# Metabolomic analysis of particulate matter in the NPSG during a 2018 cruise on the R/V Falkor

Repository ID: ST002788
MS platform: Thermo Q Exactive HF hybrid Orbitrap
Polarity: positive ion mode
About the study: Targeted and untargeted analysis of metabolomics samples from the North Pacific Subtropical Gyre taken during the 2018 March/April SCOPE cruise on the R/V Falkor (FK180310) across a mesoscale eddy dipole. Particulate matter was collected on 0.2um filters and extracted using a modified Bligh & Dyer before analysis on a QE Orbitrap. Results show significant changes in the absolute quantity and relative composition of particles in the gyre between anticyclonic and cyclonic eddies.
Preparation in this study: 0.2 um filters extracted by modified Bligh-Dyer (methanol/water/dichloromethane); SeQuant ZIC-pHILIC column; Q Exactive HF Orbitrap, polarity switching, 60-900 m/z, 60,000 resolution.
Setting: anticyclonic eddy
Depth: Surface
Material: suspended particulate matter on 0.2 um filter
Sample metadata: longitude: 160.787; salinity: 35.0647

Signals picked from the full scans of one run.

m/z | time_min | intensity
328.978 | 18.72 | 8.9e4
224.037 | 18.72 | 5.4e4
142.054 | 18.75 | 2.3e5
143.040 | 18.75 | 4.8e4
158.015 | 18.77 | 2.3e5
182.024 | 18.77 | 1.7e5
157.980 | 18.77 | 8.9e4
221.987 | 18.77 | 4.2e4
153.033 | 18.78 | 1.6e5
168.044 | 18.78 | 1.5e5
228.069 | 18.78 | 4.5e4
192.062 | 18.81 | 1.9e5
314.002 | 18.81 | 1.5e5
198.149 | 18.81 | 4.5e4
253.180 | 18.81 | 4.3e4
173.993 | 18.83 | 1.1e5
72.081 | 18.84 | 3.1e5
397.972 | 18.84 | 4.4e4
95.049 | 18.86 | 6.1e4
367.094 | 18.89 | 1.2e5
121.065 | 18.90 | 4.6e4
163.112 | 18.92 | 4.3e4
143.030 | 18.93 | 8.0e4
152.039 | 18.93 | 5.2e4
112.051 | 18.93 | 5.0e4
130.933 | 18.95 | 5.9e4
125.020 | 18.95 | 5.4e4
131.082 | 18.95 | 4.4e4
125.986 | 18.98 | 5.8e4
112.062 | 18.98 | 4.3e4
118.035 | 18.99 | 1.9e5
309.041 | 18.99 | 1.1e5
334.222 | 19.01 | 4.3e4
141.006 | 19.02 | 6.8e4
167.013 | 19.10 | 1.9e5
238.988 | 19.10 | 1.2e5
237.987 | 19.12 | 2.5e5
239.985 | 19.12 | 1.1e5
246.134 | 19.12 | 4.2e4
95.049 | 19.21 | 7.9e4
116.071 | 19.22 | 1.2e5
128.019 | 19.25 | 5.5e4
104.908 | 19.28 | 4.6e4
110.009 | 19.33 | 5.3e4
203.956 | 19.36 | 3.7e5
284.927 | 19.36 | 3.5e5
139.123 | 19.36 | 3.5e5
212.936 | 19.36 | 3.2e5
94.546 | 19.36 | 3.0e5
136.950 | 19.36 | 2.8e5
103.087 | 19.36 | 2.2e5
89.071 | 19.36 | 2.1e5
115.087 | 19.36 | 2.1e5
105.043 | 19.36 | 1.9e5
100.113 | 19.36 | 1.8e5
157.029 | 19.36 | 1.8e5
260.912 | 19.36 | 1.7e5
131.082 | 19.36 | 1.5e5
218.955 | 19.36 | 1.5e5
288.924 | 19.36 | 1.5e5
140.082 | 19.36 | 1.4e5
140.016 | 19.36 | 1.3e5
117.102 | 19.36 | 1.0e5
302.925 | 19.36 | 9.3e4
237.001 | 19.36 | 9.0e4
99.092 | 19.36 | 7.9e4
95.050 | 19.36 | 7.1e4
245.969 | 19.36 | 6.5e4
98.991 | 19.36 | 6.2e4
238.951 | 19.36 | 5.9e4
152.082 | 19.36 | 5.4e4
194.059 | 19.36 | 5.1e4
246.134 | 19.36 | 5.0e4
296.258 | 19.36 | 4.7e4
138.066 | 19.36 | 4.3e4
101.026 | 19.43 | 1.7e5
141.139 | 19.45 | 6.5e4
414.980 | 19.45 | 4.7e4
267.976 | 19.49 | 1.2e5
253.965 | 19.49 | 1.1e5
301.164 | 19.49 | 4.6e4
159.062 | 19.49 | 4.3e4
90.526 | 19.51 | 4.5e4
316.175 | 19.51 | 4.3e4
303.959 | 19.53 | 6.1e4
102.022 | 19.56 | 1.8e5
236.953 | 19.57 | 1.2e5
95.049 | 19.57 | 6.2e4
142.048 | 19.57 | 4.2e4
244.191 | 19.59 | 4.3e4
237.954 | 19.63 | 4.9e4
173.081 | 19.63 | 4.5e4
328.904 | 19.65 | 4.3e4
225.984 | 19.68 | 5.0e4
195.974 | 19.69 | 2.7e5
239.964 | 19.69 | 8.3e4
368.897 | 19.69 | 7.6e4
213.099 | 19.69 | 4.8e4
95.546 | 19.69 | 4.7e4
304.923 | 19.69 | 4.4e4
311.966 | 19.71 | 5.7e4
221.023 | 19.72 | 2.7e5
223.987 | 19.72 | 1.9e5
179.997 | 19.72 | 1.1e5
224.988 | 19.72 | 5.8e4
95.049 | 19.74 | 6.3e4
150.001 | 19.77 | 1.2e5
154.948 | 19.77 | 7.5e4
220.920 | 19.78 | 2.1e5
222.953 | 19.78 | 1.5e5
140.017 | 19.78 | 1.4e5
289.958 | 19.78 | 8.9e4
135.102 | 19.80 | 1.8e5
245.969 | 19.81 | 1.1e5
179.010 | 19.81 | 1.0e5
251.126 | 19.81 | 5.3e4
224.950 | 19.81 | 4.3e4
223.096 | 19.81 | 4.2e4
260.912 | 19.83 | 2.6e5
261.946 | 19.83 | 1.8e5
148.967 | 19.83 | 1.4e5
187.978 | 19.83 | 1.4e5
220.990 | 19.83 | 1.3e5
310.906 | 19.83 | 1.1e5
262.910 | 19.83 | 5.1e4
221.987 | 19.84 | 1.4e5
80.980 | 19.84 | 1.2e5
178.963 | 19.84 | 1.1e5
167.154 | 19.84 | 1.1e5
196.973 | 19.84 | 7.8e4
614.790 | 19.84 | 7.7e4
290.269 | 19.84 | 4.9e4
187.144 | 19.84 | 4.5e4
119.090 | 19.86 | 1.1e5
285.961 | 19.86 | 7.5e4
326.884 | 19.87 | 1.5e5
165.012 | 19.87 | 1.5e5
123.010 | 19.87 | 1.1e5
98.991 | 19.87 | 8.8e4
98.097 | 19.87 | 7.9e4
341.157 | 19.87 | 6.6e4
219.956 | 19.87 | 6.1e4
218.955 | 19.89 | 2.1e5
174.946 | 19.89 | 1.7e5
288.924 | 19.89 | 1.2e5
158.165 | 19.89 | 6.0e4
215.973 | 19.89 | 5.3e4
286.924 | 19.90 | 1.7e5
274.274 | 19.90 | 5.7e4
190.924 | 19.90 | 5.3e4
256.929 | 19.90 | 5.2e4
285.928 | 19.92 | 1.5e5
130.967 | 19.92 | 9.5e4
177.976 | 19.92 | 7.6e4
327.918 | 19.92 | 7.0e4
184.181 | 19.92 | 6.2e4
94.547 | 19.93 | 2.0e5
93.022 | 19.93 | 6.0e4
160.965 | 19.95 | 3.7e5
214.939 | 19.95 | 3.7e5
376.878 | 19.95 | 1.8e5
392.856 | 19.95 | 1.5e5
300.904 | 19.95 | 1.2e5
458.827 | 19.95 | 1.2e5
163.996 | 19.95 | 1.2e5
96.045 | 19.95 | 8.6e4
311.147 | 19.95 | 8.1e4
335.978 | 19.95 | 7.3e4
313.163 | 19.95 | 7.3e4
239.089 | 19.95 | 6.6e4
255.932 | 19.96 | 5.9e4
138.983 | 19.96 | 5.4e4
124.044 | 19.99 | 3.2e5
564.791 | 19.99 | 7.5e4
366.876 | 19.99 | 7.4e4
81.045 | 19.99 | 7.2e4
231.116 | 19.99 | 5.9e4
149.117 | 19.99 | 5.7e4
129.031 | 20.01 | 1.6e5
483.844 | 20.01 | 8.3e4
82.945 | 20.03 | 6.1e4
506.835 | 20.03 | 5.3e4
588.806 | 20.04 | 1.3e5
162.999 | 20.04 | 1.1e5
348.878 | 20.04 | 9.9e4
480.849 | 20.04 | 9.1e4
325.162 | 20.04 | 7.7e4
482.842 | 20.06 | 2.9e5
242.914 | 20.06 | 2.7e5
352.876 | 20.06 | 2.3e5
333.902 | 20.06 | 1.7e5
294.952 | 20.06 | 1.7e5
396.865 | 20.06 | 1.1e5
212.128 | 20.06 | 5.8e4
666.316 | 20.06 | 4.5e4
80.948 | 20.07 | 1.8e5
128.845 | 20.07 | 1.2e5
180.940 | 20.07 | 7.9e4
129.102 | 20.07 | 7.5e4
251.126 | 20.07 | 7.2e4
500.860 | 20.08 | 9.5e4
97.040 | 20.08 | 7.0e4
162.962 | 20.08 | 6.9e4
376.860 | 20.08 | 6.7e4
760.748 | 20.08 | 6.6e4
112.087 | 20.08 | 6.5e4
190.924 | 20.08 | 6.1e4
266.929 | 20.10 | 2.9e5
254.913 | 20.10 | 2.4e5
253.141 | 20.10 | 7.8e4
285.131 | 20.10 | 7.6e4
209.942 | 20.10 | 7.3e4
440.829 | 20.11 | 3.7e5
227.971 | 20.11 | 2.3e5
271.115 | 20.11 | 1.2e5
186.912 | 20.11 | 1.2e5
269.136 | 20.11 | 1.1e5
524.812 | 20.11 | 1.0e5
360.923 | 20.11 | 8.1e4
129.061 | 20.13 | 1.4e5
336.898 | 20.13 | 1.1e5
341.157 | 20.13 | 1.0e5
770.312 | 20.13 | 8.7e4
550.811 | 20.13 | 8.6e4
290.160 | 20.13 | 8.5e4
334.865 | 20.14 | 2.9e5
418.847 | 20.14 | 1.6e5
243.948 | 20.14 | 1.1e5
123.117 | 20.14 | 8.1e4
95.061 | 20.14 | 7.2e4
124.087 | 20.16 | 2.4e5
426.851 | 20.16 | 1.7e5
398.841 | 20.16 | 1.6e5
237.110 | 20.16 | 1.1e5
295.152 | 20.16 | 9.3e4
444.854 | 20.16 | 9.0e4
386.875 | 20.16 | 8.7e4
761.789 | 20.16 | 8.4e4
648.814 | 20.16 | 8.2e4
127.075 | 20.16 | 5.5e4
438.865 | 20.17 | 2.6e5
637.782 | 20.17 | 2.1e5
327.141 | 20.17 | 9.0e4
96.081 | 20.17 | 6.8e4
162.999 | 20.19 | 9.0e4
484.840 | 20.19 | 8.1e4
531.816 | 20.20 | 3.8e5
226.905 | 20.20 | 1.9e5
118.123 | 20.20 | 1.4e5
227.288 | 20.20 | 1.4e5
654.778 | 20.20 | 1.4e5
189.957 | 20.20 | 1.0e5
128.817 | 20.20 | 8.5e4
103.087 | 20.20 | 7.0e4
548.814 | 20.22 | 2.0e5
615.798 | 20.22 | 1.6e5
506.835 | 20.22 | 1.0e5
354.877 | 20.22 | 1.0e5
94.546 | 20.23 | 3.6e5
435.854 | 20.23 | 1.2e5
781.801 | 20.23 | 1.0e5
542.813 | 20.23 | 9.6e4
593.806 | 20.23 | 8.6e4
442.863 | 20.25 | 3.1e5
129.031 | 20.25 | 2.9e5
332.869 | 20.25 | 2.1e5
61.048 | 20.25 | 1.9e5
334.898 | 20.25 | 1.7e5
128.876 | 20.25 | 1.6e5
294.874 | 20.25 | 1.6e5
360.896 | 20.25 | 1.0e5
81.045 | 20.25 | 5.8e4
444.855 | 20.26 | 1.5e5
283.115 | 20.26 | 1.4e5
743.747 | 20.26 | 1.1e5
285.131 | 20.26 | 1.1e5
210.160 | 20.26 | 7.9e4
373.894 | 20.26 | 7.8e4
196.941 | 20.26 | 7.4e4
532.814 | 20.28 | 3.2e5
348.878 | 20.28 | 1.2e5
522.837 | 20.28 | 1.0e5
102.034 | 20.29 | 3.7e5
128.877 | 20.29 | 1.4e5
329.157 | 20.29 | 1.3e5
228.940 | 20.29 | 1.1e5
113.071 | 20.29 | 9.1e4
537.874 | 20.31 | 1.3e5
311.146 | 20.31 | 9.6e4
251.125 | 20.31 | 7.3e4
186.912 | 20.32 | 1.2e5
386.875 | 20.32 | 8.9e4
229.950 | 20.34 | 1.3e5
248.931 | 20.34 | 1.2e5
120.941 | 20.34 | 1.0e5
845.769 | 20.34 | 7.6e4
94.546 | 20.35 | 3.7e5
313.996 | 20.35 | 1.9e5
782.738 | 20.37 | 1.8e5
874.304 | 20.37 | 1.1e5
282.279 | 20.37 | 1.0e5
544.829 | 20.38 | 2.3e5
213.939 | 20.38 | 1.4e5
360.923 | 20.38 | 1.2e5
64.987 | 20.38 | 1.1e5
253.962 | 20.38 | 1.1e5
532.834 | 20.38 | 1.1e5
125.096 | 20.38 | 9.8e4
805.755 | 20.38 | 8.3e4
253.105 | 20.40 | 2.3e5
751.774 | 20.40 | 1.1e5
116.107 | 20.40 | 1.1e5
689.770 | 20.40 | 1.1e5
386.888 | 20.40 | 8.9e4
129.333 | 20.41 | 3.6e5
488.831 | 20.41 | 1.8e5
227.289 | 20.41 | 1.5e5
699.796 | 20.41 | 1.2e5
251.125 | 20.43 | 1.1e5
425.853 | 20.44 | 2.8e5
638.778 | 20.44 | 2.7e5
655.330 | 20.44 | 1.5e5
600.813 | 20.44 | 1.2e5
128.817 | 20.44 | 1.1e5
420.882 | 20.44 | 1.1e5
615.814 | 20.44 | 1.0e5
602.348 | 20.46 | 1.4e5
267.121 | 20.46 | 1.4e5
233.991 | 20.46 | 1.0e5
235.850 | 20.46 | 9.6e4
488.843 | 20.47 | 2.0e5
505.839 | 20.47 | 1.5e5
269.136 | 20.47 | 1.3e5
170.117 | 20.47 | 9.8e4
848.715 | 20.47 | 8.7e4
594.834 | 20.49 | 1.2e5
865.285 | 20.49 | 1.2e5
90.092 | 20.49 | 9.0e4
591.357 | 20.49 | 8.6e4
838.766 | 20.50 | 1.3e5
815.745 | 20.52 | 1.8e5
593.807 | 20.52 | 1.2e5
631.815 | 20.52 | 1.0e5
111.040 | 20.53 | 1.8e5
554.815 | 20.53 | 1.6e5
549.804 | 20.53 | 1.0e5
706.841 | 20.55 | 1.5e5
613.337 | 20.55 | 1.2e5
865.785 | 20.55 | 9.3e4
227.285 | 20.56 | 1.9e5
610.802 | 20.57 | 1.7e5
892.779 | 20.57 | 1.5e5
647.779 | 20.57 | 1.3e5
835.755 | 20.57 | 1.2e5
444.906 | 20.57 | 1.1e5
357.859 | 20.57 | 8.4e4
726.790 | 20.59 | 1.5e5
266.865 | 20.59 | 1.3e5
152.949 | 20.59 | 1.3e5
537.874 | 20.60 | 1.9e5
186.957 | 20.60 | 1.7e5
725.318 | 20.60 | 1.2e5
761.791 | 20.60 | 1.2e5
188.948 | 20.60 | 1.0e5
711.757 | 20.60 | 9.0e4
664.349 | 20.62 | 2.2e5
94.547 | 20.62 | 1.7e5
629.843 | 20.62 | 1.5e5
119.090 | 20.62 | 1.1e5
536.841 | 20.62 | 9.5e4
253.962 | 20.62 | 8.9e4
228.910 | 20.63 | 3.4e5
865.284 | 20.63 | 1.5e5
532.834 | 20.63 | 1.0e5
86.061 | 20.63 | 8.9e4
870.703 | 20.65 | 1.4e5
168.066 | 20.65 | 1.2e5
748.771 | 20.65 | 1.2e5
781.802 | 20.65 | 1.0e5
543.861 | 20.65 | 1.0e5
73.077 | 20.65 | 8.1e4
602.849 | 20.66 | 1.5e5
477.840 | 20.68 | 3.1e5
358.854 | 20.68 | 2.0e5
715.798 | 20.68 | 1.9e5
684.797 | 20.68 | 1.5e5
505.839 | 20.68 | 1.4e5
80.954 | 20.68 | 1.4e5
315.907 | 20.68 | 1.3e5
842.707 | 20.68 | 1.2e5
721.775 | 20.68 | 1.1e5
252.890 | 20.69 | 3.6e5
704.807 | 20.69 | 2.4e5
330.877 | 20.69 | 2.4e5
674.749 | 20.69 | 2.1e5
838.766 | 20.69 | 2.0e5
129.062 | 20.69 | 1.7e5
820.288 | 20.69 | 1.4e5
84.964 | 20.69 | 1.3e5
333.901 | 20.69 | 1.1e5
